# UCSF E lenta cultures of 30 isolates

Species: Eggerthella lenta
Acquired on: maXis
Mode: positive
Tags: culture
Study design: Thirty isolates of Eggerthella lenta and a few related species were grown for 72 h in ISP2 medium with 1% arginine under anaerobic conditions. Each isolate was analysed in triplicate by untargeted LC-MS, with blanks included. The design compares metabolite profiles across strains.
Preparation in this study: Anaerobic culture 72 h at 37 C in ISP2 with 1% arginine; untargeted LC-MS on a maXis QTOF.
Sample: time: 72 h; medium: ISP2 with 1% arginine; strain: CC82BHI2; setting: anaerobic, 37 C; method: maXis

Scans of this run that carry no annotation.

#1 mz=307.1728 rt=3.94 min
81.072 16
143.056 20
147.080 38
165.070 15
172.092 17
189.128 33
201.133 25
251.108 31
305.162 15
307.175 100

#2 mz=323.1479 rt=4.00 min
98.988 9
114.951 9
167.007 6
206.985 7
279.024 12
297.033 8
315.043 15
321.204 7
321.237 6
323.146 100

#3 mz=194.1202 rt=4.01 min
84.027 17
105.075 22
128.990 17
132.049 16
135.044 22
136.088 19
137.100 16
138.054 20
149.986 17
194.118 100

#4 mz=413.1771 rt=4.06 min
151.010 3
196.010 3
219.143 4
257.972 4
276.102 3
348.176 5
374.192 4
390.961 4
411.096 7
413.176 100

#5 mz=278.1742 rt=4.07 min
83.023 10
99.087 13
101.060 13
166.046 12
203.043 9
212.947 9
233.083 9
251.066 10
263.113 10
278.172 100

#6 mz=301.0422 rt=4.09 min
178.967 17
196.977 22
240.948 13
250.969 30
267.001 20
268.979 72
285.011 100
286.018 13
287.007 20
299.068 14

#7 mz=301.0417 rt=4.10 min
178.962 18
222.936 12
240.948 8
250.967 20
267.001 16
267.999 12
268.981 31
285.011 100
286.008 28
287.007 17

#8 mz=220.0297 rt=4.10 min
133.014 8
163.055 6
164.985 8
178.966 10
188.991 6
191.002 85
194.998 8
196.977 11
207.033 100
209.013 79

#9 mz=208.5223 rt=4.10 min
75.027 19
84.960 41
119.000 23
138.130 20
171.976 19
175.983 21
189.000 31
191.005 100
191.998 44
194.090 41

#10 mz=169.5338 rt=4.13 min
96.934 19
109.064 47
115.077 21
138.047 26
138.068 19
149.021 46
158.025 100
159.021 17
164.867 17
167.032 56

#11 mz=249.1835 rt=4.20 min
86.061 6
138.049 8
158.997 6
159.033 6
185.101 6
188.973 6
194.995 9
205.008 8
205.085 11
249.184 100

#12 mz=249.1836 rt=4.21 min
88.018 5
110.069 6
129.102 5
179.066 5
187.023 12
198.154 4
205.101 4
225.016 5
227.000 5
249.183 100

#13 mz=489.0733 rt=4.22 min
99.081 5
124.083 4
157.017 4
276.093 4
285.138 4
346.976 3
355.209 4
381.934 4
471.242 4
489.072 100

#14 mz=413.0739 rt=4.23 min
98.063 2
107.089 2
151.042 2
226.108 2
270.022 2
375.195 2
408.259 2
411.094 5
411.336 3
413.074 100

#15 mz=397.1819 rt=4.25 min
397.182 100

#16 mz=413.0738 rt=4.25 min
107.086 3
120.090 3
141.067 5
193.197 4
202.842 5
211.091 3
344.165 4
376.199 5
394.173 5
413.076 100

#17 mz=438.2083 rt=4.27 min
397.182 100
398.185 16
399.184 5
412.191 3
412.685 5
413.187 3
415.194 10
421.692 4

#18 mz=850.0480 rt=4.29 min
227.925 7
228.914 7
239.099 9
295.114 8
319.942 8
523.959 7
563.965 7
675.979 10
807.999 100
809.009 14

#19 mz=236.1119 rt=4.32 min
146.060 15
147.070 14
179.053 9
179.089 12
180.048 12
188.107 25
207.017 8
218.078 7
219.066 9
236.113 100

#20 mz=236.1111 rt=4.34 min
100.991 9
144.090 9
150.045 9
180.055 10
188.971 12
215.029 12
224.030 100
225.027 16
233.032 12
236.109 37

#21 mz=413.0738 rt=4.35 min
123.043 1
133.066 2
139.075 1
186.967 1
260.026 1
263.138 1
277.126 1
287.006 1
411.200 2
413.075 100

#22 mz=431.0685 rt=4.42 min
91.058 17
296.914 12
326.968 45
327.967 16
344.978 100
345.980 25
346.010 11
346.987 14
415.037 45
416.036 10

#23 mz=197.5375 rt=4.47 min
75.026 34
91.058 11
114.952 21
130.985 18
148.996 12
186.030 75
187.027 11
188.971 10
195.036 100
196.035 22

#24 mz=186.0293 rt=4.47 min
75.026 20
93.035 10
114.952 25
130.987 29
133.015 17
148.995 10
169.031 11
177.026 11
178.024 9
186.030 100

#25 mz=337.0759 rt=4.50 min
225.043 12
248.989 11
265.022 10
266.999 11
281.052 22
283.032 16
297.081 10
299.063 73
300.063 16
337.077 100

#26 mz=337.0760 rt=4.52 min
196.035 5
223.066 5
225.046 7
267.003 6
281.054 10
283.031 7
299.064 33
300.066 7
301.064 4
337.076 100

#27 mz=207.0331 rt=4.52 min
133.013 10
151.025 12
164.986 8
178.964 9
180.981 8
189.021 9
191.002 92
192.002 15
196.976 8
207.033 100

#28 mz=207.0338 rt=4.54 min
75.026 7
119.000 7
133.014 6
162.971 10
164.987 8
178.966 6
180.980 6
191.001 100
192.002 16
207.034 87

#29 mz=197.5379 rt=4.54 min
75.026 38
114.952 31
130.985 24
132.964 16
148.994 13
186.029 100
187.030 28
188.973 15
195.034 78
196.033 25

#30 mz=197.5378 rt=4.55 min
75.026 40
114.953 15
130.987 9
148.995 12
177.024 19
186.030 100
187.029 29
188.971 11
195.035 89
196.032 20

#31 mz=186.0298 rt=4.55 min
75.026 60
114.952 22
130.984 24
132.964 20
148.991 9
151.025 13
158.921 11
167.005 15
177.025 16
186.030 100

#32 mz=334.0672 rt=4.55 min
186.030 37
191.001 32
195.035 46
207.034 60
209.015 24
223.065 77
225.045 100
226.044 27
227.043 25
299.065 24

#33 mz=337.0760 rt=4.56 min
186.033 3
191.003 2
225.044 4
225.062 3
281.054 3
283.033 2
299.062 10
300.062 2
335.221 3
337.076 100

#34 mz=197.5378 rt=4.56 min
75.026 26
93.037 11
130.984 15
132.965 15
167.005 10
177.024 15
186.031 100
187.032 18
195.035 77
196.035 13

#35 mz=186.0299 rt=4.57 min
75.026 45
76.029 22
93.035 13
114.950 14
130.984 13
148.996 24
149.050 14
150.975 13
168.986 13
186.028 100

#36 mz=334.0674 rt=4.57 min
186.030 43
191.002 18
195.034 28
207.032 41
209.012 14
223.065 100
224.065 27
225.044 71
227.043 15
299.064 26

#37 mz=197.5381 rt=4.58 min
75.027 13
114.952 5
130.985 3
133.014 4
177.025 10
186.030 81
187.028 20
188.971 6
195.035 100
196.032 19

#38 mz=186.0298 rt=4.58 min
75.027 36
114.952 25
130.982 13
132.962 9
133.014 11
134.017 7
166.999 10
170.068 8
178.013 7
186.029 100

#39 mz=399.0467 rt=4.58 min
188.970 56
206.983 30
223.013 38
224.994 30
241.023 37
243.005 23
353.039 31
371.053 100
372.054 18
389.060 17

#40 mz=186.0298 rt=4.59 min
75.026 17
130.986 5
132.963 6
133.015 4
143.998 4
148.996 6
163.941 4
167.004 6
177.025 8
186.030 100

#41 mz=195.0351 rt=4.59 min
75.026 40
114.955 24
130.983 9
148.994 17
149.044 22
156.065 12
167.056 9
186.030 100
188.970 17
195.035 89

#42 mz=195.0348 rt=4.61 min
75.026 17
114.951 4
133.013 7
137.095 4
149.045 5
151.022 4
177.027 4
186.029 80
187.016 5
195.034 100

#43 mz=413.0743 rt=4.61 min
100.111 3
186.027 3
339.928 4
356.074 4
356.936 3
369.003 5
370.012 3
371.017 3
371.053 5
413.075 100

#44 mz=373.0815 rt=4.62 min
91.058 32
207.034 32
223.064 62
225.044 33
266.999 48
285.010 95
355.071 100
356.071 48
357.074 26
359.028 82

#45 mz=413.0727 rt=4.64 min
97.064 29
148.995 23
223.017 34
241.021 23
336.950 23
352.978 24
369.011 69
371.052 32
411.089 62
413.079 100

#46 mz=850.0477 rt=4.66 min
173.012 11
212.918 14
227.927 12
243.941 8
251.091 8
675.985 25
808.000 100
809.000 10
809.998 8
850.044 9

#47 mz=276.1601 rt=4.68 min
86.096 4
129.074 4
186.096 5
202.121 11
203.133 5
246.112 5
256.266 4
260.130 15
261.125 8
276.163 100

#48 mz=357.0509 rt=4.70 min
123.079 23
193.047 19
206.982 19
209.079 23
222.937 31
233.104 19
283.048 28
283.116 22
299.064 100
324.990 19

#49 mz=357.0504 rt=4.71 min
109.101 26
113.061 35
266.997 27
281.137 28
285.007 32
299.061 100
300.059 52
325.990 42
341.022 44
342.997 61

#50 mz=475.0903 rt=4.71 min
188.975 18
207.030 12
208.101 11
256.153 11
283.035 11
353.047 12
373.128 11
405.173 17
453.160 11
475.092 100

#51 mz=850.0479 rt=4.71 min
157.087 8
171.039 7
211.092 10
227.929 9
299.934 10
583.953 7
675.982 12
807.998 100
809.015 19
850.055 12

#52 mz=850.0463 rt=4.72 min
165.095 7
216.950 7
245.932 10
247.930 11
340.921 7
431.946 9
436.459 9
675.978 20
808.005 100
809.012 10

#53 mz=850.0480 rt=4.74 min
137.060 6
228.909 10
245.936 8
340.012 7
583.971 7
675.980 7
756.099 7
808.002 100
809.002 22
850.052 18

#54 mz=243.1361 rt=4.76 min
112.994 12
134.018 11
147.993 11
187.021 12
189.164 10
213.011 16
223.010 14
225.190 14
226.046 13
243.136 100

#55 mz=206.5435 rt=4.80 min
75.025 18
132.906 10
143.999 10
146.060 10
177.025 9
191.001 100
194.016 43
195.012 18
195.033 22
196.033 13

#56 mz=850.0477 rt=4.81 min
197.055 6
228.916 7
245.936 5
299.256 5
359.950 9
563.963 5
675.988 9
808.001 100
808.998 13
850.045 12

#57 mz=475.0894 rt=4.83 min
115.082 8
123.043 17
127.049 7
138.047 7
152.041 7
197.076 8
243.004 8
317.098 9
371.052 10
475.090 100

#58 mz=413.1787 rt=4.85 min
101.062 15
170.067 15
224.054 20
241.021 15
270.983 16
369.015 43
371.026 16
373.061 17
411.174 23
413.183 100

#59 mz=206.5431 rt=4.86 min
75.044 21
84.959 18
137.009 23
149.056 20
175.027 24
180.983 17
186.034 37
189.023 16
191.004 100
204.043 24

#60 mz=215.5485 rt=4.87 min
75.026 23
97.065 21
177.024 35
186.030 64
188.972 21
195.037 67
196.023 95
197.016 21
204.041 100
213.046 32

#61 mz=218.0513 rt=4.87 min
114.952 29
169.010 25
177.024 24
186.026 50
188.967 23
195.036 73
196.024 54
197.016 27
204.040 100
205.040 23

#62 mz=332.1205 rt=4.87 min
186.032 62
191.001 23
195.035 43
207.032 43
209.012 32
223.064 44
225.046 100
283.032 28
299.064 99
300.062 27

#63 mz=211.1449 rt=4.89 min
105.001 12
111.116 14
114.090 13
125.989 14
128.046 13
169.073 12
172.988 15
189.026 14
194.122 17
211.142 100

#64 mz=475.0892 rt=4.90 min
95.086 6
101.061 10
176.081 6
223.097 5
225.045 8
251.051 5
296.132 6
370.148 7
405.151 7
475.091 100

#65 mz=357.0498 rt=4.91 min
91.057 74
109.104 70
115.075 65
129.094 65
271.114 84
299.064 87
300.069 95
341.019 100
342.023 75
342.995 94

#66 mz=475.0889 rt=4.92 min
97.067 9
139.007 10
145.090 9
158.069 10
191.024 8
264.958 9
326.979 10
372.039 11
473.041 25
475.092 100

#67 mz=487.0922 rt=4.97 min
111.082 3
123.121 3
137.059 3
221.126 2
223.063 4
225.063 4
241.034 3
485.115 9
485.264 4
487.093 100

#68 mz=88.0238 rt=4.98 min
77.999 100
78.030 13
82.996 75
86.006 28

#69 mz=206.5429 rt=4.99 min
84.960 77
100.920 25
133.014 36
150.973 24
166.063 25
178.966 34
190.999 100
194.015 39
195.000 30
195.039 27

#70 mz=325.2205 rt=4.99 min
81.069 16
98.059 19
123.041 27
213.099 31
221.082 17
251.000 16
253.232 17
268.982 20
323.152 33
325.219 100

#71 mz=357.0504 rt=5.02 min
91.057 96
147.119 52
197.076 68
227.089 52
266.998 56
299.064 71
300.053 54
324.991 66
341.022 100
343.013 61

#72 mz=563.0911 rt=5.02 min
81.031 4
225.008 4
239.120 3
253.051 3
279.020 4
299.057 4
374.064 3
491.050 3
561.350 4
563.091 100

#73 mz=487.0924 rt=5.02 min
181.054 7
215.021 6
223.100 9
243.009 6
265.118 7
319.123 8
371.044 6
485.108 8
485.282 12
487.093 100

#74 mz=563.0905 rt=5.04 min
98.975 18
111.075 16
165.089 15
175.116 16
188.964 16
233.949 16
278.893 17
406.018 16
424.024 18
563.097 100

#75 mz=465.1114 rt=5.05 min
207.034 36
209.013 20
223.064 44
225.045 49
281.053 37
299.064 100
300.064 27
355.071 18
359.027 19
429.088 26

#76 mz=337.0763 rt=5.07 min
163.070 5
192.979 5
223.028 5
224.990 5
235.174 6
297.084 6
299.062 10
335.189 5
335.227 6
337.076 100

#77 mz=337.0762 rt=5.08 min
139.006 9
186.032 8
227.045 9
249.995 8
268.089 8
299.059 22
300.057 14
335.143 8
335.178 8
337.077 100

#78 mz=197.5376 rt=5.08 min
75.026 38
83.054 11
130.983 17
151.026 12
163.115 13
167.057 13
176.955 20
186.028 54
195.036 100
196.035 18

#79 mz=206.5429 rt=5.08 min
75.026 100
84.961 72
114.953 46
125.989 60
133.101 51
180.979 45
188.071 74
190.998 89
194.015 42
195.014 42

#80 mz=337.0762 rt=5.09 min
123.047 3
133.105 3
169.036 3
225.073 3
249.990 3
277.213 3
281.049 5
299.062 5
335.218 5
337.076 100

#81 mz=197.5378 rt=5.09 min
137.096 6
177.025 13
182.095 6
186.031 89
186.195 5
187.030 10
188.031 5
188.970 5
195.034 100
196.032 11

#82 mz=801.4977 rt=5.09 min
97.064 3
137.057 3
142.060 3
154.064 3
171.065 4
243.119 5
375.196 3
378.995 3
567.314 3
801.499 100

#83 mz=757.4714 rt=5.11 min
97.065 4
171.062 5
175.031 5
179.068 5
259.117 3
272.036 4
347.167 3
350.015 3
651.385 3
757.474 100

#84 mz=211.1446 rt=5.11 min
86.097 36
112.027 12
113.058 13
124.047 11
131.933 15
135.089 13
151.110 12
154.076 12
183.151 13
211.142 100

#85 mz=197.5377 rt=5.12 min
75.027 6
91.060 6
114.954 7
132.964 7
151.026 6
177.034 8
186.031 67
187.029 17
195.036 100
196.032 17

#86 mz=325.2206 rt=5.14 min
105.073 11
137.058 10
139.023 15
163.072 13
193.086 12
195.091 16
197.071 15
287.942 12
315.040 12
325.222 100

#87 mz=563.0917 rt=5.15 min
86.095 4
99.045 4
113.058 4
139.007 5
239.127 5
322.905 5
374.019 5
419.187 4
561.271 5
563.093 100

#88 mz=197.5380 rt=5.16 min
75.027 34
123.079 14
130.986 19
151.024 21
156.055 14
186.029 100
187.091 14
194.928 14
195.034 67
196.028 36

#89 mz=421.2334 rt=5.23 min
123.041 11
123.082 11
145.040 6
221.053 6
223.107 6
271.091 6
386.961 6
419.181 10
419.226 6
421.234 100

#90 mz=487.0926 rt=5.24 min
139.073 2
143.083 2
225.048 3
311.089 1
311.111 2
401.174 2
419.176 2
428.124 2
485.116 4
487.094 100

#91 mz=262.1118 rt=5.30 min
98.068 13
182.060 13
185.061 13
204.189 18
221.086 38
222.081 23
223.069 34
225.043 41
239.097 100
240.096 19

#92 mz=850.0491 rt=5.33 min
155.000 8
245.936 7
248.919 7
297.936 11
299.258 7
319.936 9
563.964 15
808.003 100
809.003 18
850.044 19

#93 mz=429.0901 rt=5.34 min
91.058 21
97.062 18
149.046 63
167.059 21
219.138 18
341.021 27
359.028 100
360.034 61
427.228 22
429.089 28

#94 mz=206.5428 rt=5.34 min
84.960 62
107.049 23
135.028 17
165.112 20
170.035 21
178.972 21
188.069 46
188.991 36
191.002 100
192.993 26

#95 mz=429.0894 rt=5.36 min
123.042 30
123.120 29
137.060 22
147.068 18
147.082 20
149.046 14
167.057 33
341.019 33
359.032 100
360.034 49

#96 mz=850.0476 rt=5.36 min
95.009 9
167.073 8
245.933 24
487.095 21
543.967 13
655.964 11
675.988 18
676.980 9
808.000 100
809.005 17

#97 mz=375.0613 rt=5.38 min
91.057 16
209.010 17
269.979 17
270.982 15
341.025 21
342.993 31
355.074 28
357.057 16
359.031 100
361.024 23

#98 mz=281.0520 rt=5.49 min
191.003 11
196.978 11
205.021 16
225.048 23
248.989 45
265.026 20
267.001 100
268.000 12
268.997 16
281.052 37

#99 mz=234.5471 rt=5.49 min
114.954 6
133.017 6
188.973 8
191.002 7
205.000 6
205.017 5
214.034 9
223.039 100
224.035 26
232.044 16

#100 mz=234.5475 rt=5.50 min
75.026 3
114.951 4
188.973 3
214.031 3
215.036 3
223.040 100
224.036 22
225.033 9
232.045 17
233.039 5

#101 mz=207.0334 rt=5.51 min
84.961 15
101.036 14
133.013 15
162.965 12
164.981 12
175.981 14
188.993 17
191.003 56
192.000 29
207.035 100

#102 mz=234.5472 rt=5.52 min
75.026 2
151.022 2
188.975 3
214.035 10
223.040 100
223.194 3
224.037 27
225.038 5
232.043 13
233.040 8

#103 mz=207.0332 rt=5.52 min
81.074 12
133.015 15
177.099 12
178.965 11
189.020 12
191.003 85
191.999 13
195.204 12
196.989 12
207.034 100

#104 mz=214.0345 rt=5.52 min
75.025 78
89.906 64
114.954 100
115.055 45
123.081 67
124.119 54
186.036 51
188.967 82
192.930 53
206.984 72

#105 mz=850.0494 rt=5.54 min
200.086 7
227.928 13
238.961 7
247.934 8
337.938 8
429.060 10
463.036 14
563.970 9
807.998 100
850.045 18

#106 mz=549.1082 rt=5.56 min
97.068 6
123.042 8
133.974 9
158.899 6
213.043 9
274.034 6
350.162 6
468.064 6
527.007 8
549.110 100

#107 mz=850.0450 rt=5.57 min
153.019 10
167.940 13
212.915 10
248.916 7
265.088 7
297.033 12
299.010 9
808.005 100
810.030 8
850.041 12

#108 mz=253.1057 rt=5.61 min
93.033 6
114.955 7
123.040 7
137.061 6
163.063 6
173.131 28
179.070 8
223.039 100
224.038 27
232.040 13

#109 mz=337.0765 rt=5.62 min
107.053 10
120.047 15
209.102 15
215.020 12
223.038 11
260.059 11
299.067 36
300.065 18
335.221 26
337.080 100

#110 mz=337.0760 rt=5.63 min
97.068 17
106.063 18
141.072 18
181.095 17
224.039 15
229.077 16
281.051 17
300.061 20
335.218 23
337.076 100

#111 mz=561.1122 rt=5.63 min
83.085 4
101.060 4
133.106 5
153.097 4
176.088 5
221.077 6
229.102 4
271.118 4
283.047 6
561.109 100

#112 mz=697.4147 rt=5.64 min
123.040 10
155.032 8
183.074 6
192.074 6
200.132 5
209.080 6
213.115 9
411.097 7
694.454 8
697.416 100

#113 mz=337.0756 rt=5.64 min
84.965 6
110.058 6
113.062 8
195.104 8
209.081 11
223.045 7
299.059 24
300.064 9
335.183 16
337.075 100

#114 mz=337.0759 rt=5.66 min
84.964 8
99.045 11
123.042 10
123.078 10
177.092 9
209.083 8
299.060 8
335.216 8
335.322 8
337.076 100

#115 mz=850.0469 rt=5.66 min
98.067 11
130.983 12
155.982 11
243.943 10
265.106 10
445.072 18
463.044 10
808.002 100
808.997 12
850.041 14

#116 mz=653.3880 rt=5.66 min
123.118 8
165.052 7
169.041 8
205.089 7
205.204 7
253.148 8
271.154 10
411.322 6
479.241 8
653.391 100

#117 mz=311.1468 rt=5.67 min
83.011 20
97.067 21
123.080 29
191.002 67
207.035 52
209.011 53
225.048 100
237.111 29
281.055 28
307.968 21

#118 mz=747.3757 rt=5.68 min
195.087 34
196.084 9
253.122 10
315.108 10
489.286 14
512.226 12
518.287 16
568.291 18
569.289 15
747.371 100
